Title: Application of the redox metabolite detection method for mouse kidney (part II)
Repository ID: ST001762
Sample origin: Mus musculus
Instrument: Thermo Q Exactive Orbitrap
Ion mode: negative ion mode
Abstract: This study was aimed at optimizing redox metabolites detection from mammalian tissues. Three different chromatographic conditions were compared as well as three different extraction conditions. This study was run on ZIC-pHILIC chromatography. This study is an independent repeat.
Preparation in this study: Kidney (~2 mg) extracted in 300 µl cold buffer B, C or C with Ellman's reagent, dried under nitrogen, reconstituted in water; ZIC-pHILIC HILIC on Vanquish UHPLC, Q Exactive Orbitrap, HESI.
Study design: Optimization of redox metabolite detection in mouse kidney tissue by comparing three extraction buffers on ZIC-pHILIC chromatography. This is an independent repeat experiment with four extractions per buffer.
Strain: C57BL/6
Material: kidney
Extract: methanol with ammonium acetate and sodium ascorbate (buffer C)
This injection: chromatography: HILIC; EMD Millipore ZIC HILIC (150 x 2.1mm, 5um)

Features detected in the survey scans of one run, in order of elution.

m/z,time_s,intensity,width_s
457.888,635,8.5e4,12
238.977,635,7.7e4,8
169.087,635,7.4e4,33
178.884,635,7.2e4,9
243.062,635,6.9e4,11
461.045,635,6.6e4,11
715.985,635,6.4e4,9
420.022,636,1.5e5,12
314.993,636,1.4e5,10
369.082,636,1.1e5,10
274.981,636,9.6e4,9
357.000,637,6.4e5,10
174.947,637,5.7e5,17
196.895,637,4.7e5,11
334.880,637,4.3e5,11
271.105,637,3.1e5,14
414.847,637,2.7e5,10
118.952,637,2.6e5,20
98.974,637,2.4e5,17
443.035,637,2.1e5,8
152.927,637,2.0e5,22
365.037,637,1.9e5,20
236.903,637,1.9e5,10
196.951,637,1.8e5,11
390.901,637,1.7e5,9
158.925,637,1.6e5,11
531.920,637,1.5e5,10
672.941,637,1.5e5,9
230.991,637,1.4e5,6
168.007,637,1.3e5,13
555.866,637,1.3e5,9
351.051,637,1.3e5,15
337.089,637,1.2e5,16
261.007,637,1.2e5,8
198.017,637,1.1e5,11
553.903,637,1.1e5,10
477.907,637,9.5e4,13
404.029,637,8.5e4,10
366.068,637,8.3e4,20
285.997,637,7.4e4,8
275.022,637,7.4e4,10
296.983,637,6.5e4,11
345.058,638,4.0e5,11
512.823,638,3.0e5,8
273.073,638,1.7e5,14
270.986,638,1.2e5,8
88.988,639,4.9e5,20
424.056,639,2.4e5,15
198.918,639,1.9e5,17
116.960,639,1.4e5,59
136.950,639,1.2e5,17
336.887,639,1.1e5,11
168.991,639,1.1e5,11
651.881,639,9.7e4,12
507.066,639,9.3e4,7
510.860,639,8.3e4,9
210.017,639,7.8e4,9
269.091,639,7.7e4,14
265.148,639,7.3e4,14
245.007,639,7.2e4,13
311.981,639,7.1e4,11
294.083,639,7.1e4,7
303.095,639,7.0e4,10
314.880,639,6.8e4,11
330.880,639,6.5e4,11
431.098,639,6.4e4,11
333.060,641,6.3e5,11
393.012,641,5.2e5,11
406.032,641,3.4e5,10
424.042,641,3.3e5,8
348.026,641,3.0e5,9
280.013,641,2.9e5,14
333.121,641,2.9e5,13
312.978,641,2.9e5,10
261.038,641,2.3e5,11
96.977,641,2.3e5,137
135.023,641,2.0e5,9
336.062,641,1.7e5,11
434.865,641,1.5e5,12
392.016,641,1.5e5,8
534.804,641,1.1e5,12
532.842,641,1.1e5,13
404.061,641,8.9e4,9
601.140,641,8.6e4,9
273.002,641,8.5e4,3
428.847,641,7.8e4,7
410.955,641,7.7e4,10
331.163,641,6.9e4,11
330.871,641,6.6e4,11
356.862,641,6.1e4,11
328.938,643,4.2e5,22
135.024,644,6.1e5,9
346.948,644,3.5e5,14
426.914,644,2.0e5,10
133.087,644,1.4e5,54
135.038,644,1.2e5,9
364.066,644,1.2e5,10
386.098,644,9.1e4,6
536.958,644,8.0e4,11
381.215,644,6.8e4,11
436.828,644,6.4e4,18
442.053,646,5.4e5,13
299.015,646,3.1e5,16
304.992,646,2.8e5,16
467.045,646,1.4e5,14
438.983,646,1.3e5,17
247.130,646,1.1e5,12
361.009,646,1.1e5,17
533.096,646,9.8e4,6
544.910,646,8.5e4,14
457.102,646,7.4e4,6
437.034,646,7.4e4,20
304.983,646,7.1e4,13
396.068,646,7.0e4,19
424.951,647,1.9e5,15
217.119,648,4.5e5,13
217.056,648,4.2e5,13
503.162,648,3.0e5,13
221.060,648,2.9e5,9
630.141,648,1.9e5,13
274.141,648,1.7e5,11
446.933,648,1.7e5,8
245.126,648,1.3e5,13
290.037,648,1.3e5,13
390.955,648,1.3e5,13
294.366,648,9.9e4,6
306.052,648,9.7e4,6
488.035,648,9.5e4,9
263.038,648,9.2e4,6
313.373,648,8.3e4,17
320.075,648,7.9e4,6
314.064,648,7.6e4,9
389.959,648,7.3e4,9
304.135,648,7.1e4,4
423.069,648,7.1e4,9
389.017,648,7.0e4,4
440.915,648,6.8e4,9
522.928,648,6.6e4,9
279.233,648,6.3e4,6
279.036,648,6.2e4,6
423.047,649,1.1e5,13
72.993,650,5.3e5,19
135.037,650,4.3e5,22
89.006,650,3.8e5,17
423.053,650,3.0e5,17
80.965,650,2.2e5,89
423.061,650,1.2e5,15
134.047,650,1.0e5,13
105.758,650,9.7e4,19
337.125,650,9.6e4,9
311.168,650,9.2e4,6
342.939,650,9.0e4,11
342.948,650,8.3e4,9
306.113,650,6.4e4,17
556.979,651,1.5e5,18
279.085,651,6.2e4,9
303.131,652,2.0e5,15
535.037,652,1.7e5,14
394.068,652,1.6e5,17
559.180,652,1.5e5,14
235.014,652,1.5e5,6
141.020,652,1.3e5,15
457.995,652,1.3e5,14
298.060,652,1.2e5,12
617.124,652,1.0e5,11
224.083,652,9.9e4,6
480.983,652,9.8e4,9
279.052,652,9.4e4,18
387.011,652,9.3e4,13
387.055,652,8.3e4,11
307.941,652,8.2e4,9
506.993,652,7.2e4,9
364.073,652,6.5e4,6
497.055,653,2.5e5,11
103.004,654,2.6e5,30
134.988,654,2.1e5,17
224.033,654,2.1e5,14
249.150,654,2.0e5,44
527.958,654,1.8e5,16
125.024,654,1.8e5,22
74.001,654,1.5e5,13
277.050,654,1.5e5,12
463.097,654,1.4e5,6
317.183,654,1.4e5,14
244.971,654,1.1e5,11
422.984,654,1.1e5,19
595.140,654,1.0e5,6
371.066,654,8.9e4,6
409.100,654,8.8e4,6
474.965,654,7.6e4,6
378.037,654,7.5e4,6
422.976,654,7.4e4,11
309.040,654,6.4e4,11
456.993,657,5.2e5,18
395.064,657,5.0e5,19
566.052,657,4.8e5,15
555.109,657,4.4e5,11
459.001,657,4.4e5,16
505.989,657,4.2e5,14
201.038,657,2.4e5,24
560.142,657,2.1e5,12
263.475,657,2.0e5,15
652.049,657,2.0e5,13
452.983,657,1.8e5,12
426.031,657,1.7e5,15
195.992,657,1.5e5,11
289.141,657,1.4e5,14
86.001,657,1.3e5,13
404.015,657,1.3e5,16
185.155,657,1.3e5,11
135.071,657,1.2e5,28
244.962,657,1.2e5,14
135.044,657,1.2e5,13
282.522,657,1.1e5,15
256.079,657,9.8e4,11
587.031,657,9.5e4,14
327.977,657,8.9e4,17
262.972,657,8.1e4,6
335.073,657,8.0e4,18
339.200,657,7.5e4,9
304.983,657,6.6e4,9
280.207,657,6.5e4,6
336.057,657,6.5e4,11
653.078,657,6.5e4,13
448.895,657,6.1e4,6
363.069,658,2.9e5,25
359.120,658,1.0e5,15
685.012,658,6.7e4,13
157.012,659,5.5e5,30
279.567,659,1.7e5,10
319.044,659,1.6e5,12
313.081,659,1.3e5,7
297.047,659,1.1e5,58
572.944,659,7.2e4,9
424.938,659,7.1e4,19
253.086,659,7.0e4,9
220.147,659,6.3e4,6
135.026,661,6.3e5,9
317.147,661,3.9e5,14
365.085,661,2.3e5,15
325.520,661,2.2e5,11
366.108,661,1.8e5,7
402.996,661,1.3e5,12
164.057,661,1.2e5,15
272.000,661,1.1e5,13
135.018,661,1.0e5,9
351.038,663,5.1e5,4
378.037,663,3.5e5,5
171.007,663,2.4e5,9
425.039,663,2.3e5,14
348.956,663,1.4e5,31
332.063,663,1.4e5,5
254.989,663,1.4e5,18
350.042,663,1.3e5,11
133.087,663,1.3e5,588
138.020,663,1.2e5,200
391.033,663,1.1e5,25
230.000,663,1.1e5,18
206.989,663,1.0e5,30
307.048,663,9.7e4,24
302.052,663,9.2e4,4
274.104,663,8.6e4,13
224.083,663,7.8e4,9
518.136,663,6.4e4,22
310.989,665,3.6e5,31
240.547,665,2.3e5,18
230.997,665,1.6e5,17
592.056,665,1.5e5,13
135.021,665,1.3e5,13
309.992,665,1.2e5,16
251.104,665,1.1e5,13
216.929,665,9.2e4,39
244.970,665,8.1e4,10
135.013,665,7.7e4,11
388.966,665,7.3e4,7
239.140,665,6.7e4,6
570.074,667,4.2e5,11
460.028,667,1.4e5,14
205.160,667,1.4e5,129
228.984,667,1.2e5,7
586.103,667,8.2e4,12
178.047,667,8.0e4,11
239.060,667,7.7e4,75
180.067,667,6.3e4,15
536.069,669,1.3e5,13
384.033,670,3.1e5,13
454.076,670,2.2e5,11
465.151,670,1.3e5,12
403.148,670,1.0e5,10
182.010,670,8.4e4,96
394.012,670,7.3e4,12
481.168,670,7.3e4,15
134.988,670,6.8e4,17
571.077,671,6.3e4,15
310.115,672,3.7e5,26
177.546,672,3.6e5,13
306.940,672,2.6e5,34
378.081,672,1.8e5,14
289.115,672,1.5e5,13
282.084,672,1.0e5,12
123.902,672,8.7e4,39
332.110,672,8.4e4,16
183.103,672,8.0e4,19
362.028,672,7.1e4,6
362.997,672,6.2e4,11
78.959,674,4.3e5,11
239.004,674,1.5e5,28
307.151,674,6.8e4,26
620.022,675,1.2e5,12
241.012,676,1.2e5,11
239.997,676,9.1e4,12
377.013,676,8.7e4,10
467.045,676,7.5e4,13
349.055,676,7.5e4,15
206.031,678,1.6e5,24
306.077,678,1.6e5,18
103.999,678,1.0e5,118
250.039,678,7.6e4,17
135.038,678,6.8e4,9
404.028,678,6.6e4,24
335.007,678,6.5e4,13
223.028,678,6.1e4,5
294.029,679,3.3e5,15
299.065,679,9.3e4,13
481.001,680,4.0e5,15
203.104,680,2.9e5,15
447.063,680,2.4e5,13
318.095,680,2.3e5,14
137.041,680,2.0e5,15
212.037,680,1.2e5,11
523.057,680,1.0e5,13
304.061,680,9.5e4,11
171.066,680,9.4e4,262
185.155,680,8.9e4,266
655.087,680,7.1e4,12
289.068,680,6.6e4,12
367.052,682,2.2e5,14
115.076,683,5.1e5,9
449.082,683,1.7e5,12
149.009,683,1.6e5,20
297.071,683,1.4e5,12
528.181,683,7.9e4,13
332.063,683,7.3e4,9
168.521,683,7.2e4,9
379.033,684,4.3e5,3
335.043,684,1.9e5,4
378.037,684,9.8e4,5
381.049,684,7.7e4,8
363.038,684,6.6e4,6
368.060,685,2.3e5,13
344.160,685,2.3e5,13
380.048,685,1.3e5,14
471.064,685,1.1e5,10
365.036,685,8.9e4,28
261.073,685,8.7e4,14
169.087,685,7.5e4,20
119.050,685,6.8e4,203
356.387,685,6.7e4,13
339.037,686,1.8e5,19
483.127,686,1.2e5,12
263.041,687,5.9e5,18
535.085,687,2.8e5,12
285.024,687,1.4e5,16
132.030,687,1.1e5,32
148.033,687,6.4e4,37
121.030,689,4.9e5,57
188.020,689,1.6e5,24
361.019,689,1.3e5,20
243.063,689,1.3e5,13
304.079,689,1.1e5,11
232.010,689,8.6e4,11
407.065,689,8.6e4,13
298.024,689,8.3e4,21
102.056,689,7.5e4,15
143.035,689,6.2e4,76
84.009,691,5.7e5,9
205.035,691,3.4e5,26
403.113,691,1.4e5,14
331.070,691,9.0e4,12
290.100,693,2.6e5,12
126.020,693,7.4e4,22
348.105,693,7.0e4,13
265.020,696,4.6e5,22
278.016,696,4.2e5,18
281.015,696,3.9e5,21
296.026,696,3.6e5,21
78.959,696,3.4e5,9
189.088,696,2.0e5,15
362.085,696,1.7e5,13
399.083,696,1.4e5,9
353.005,696,1.3e5,14
263.005,696,1.0e5,15
255.985,696,9.8e4,17
221.030,696,9.6e4,13
230.929,696,7.1e4,14
331.055,696,6.7e4,13
353.037,697,1.3e5,14
269.943,698,1.2e5,14
132.995,698,1.1e5,17
228.921,698,1.0e5,19
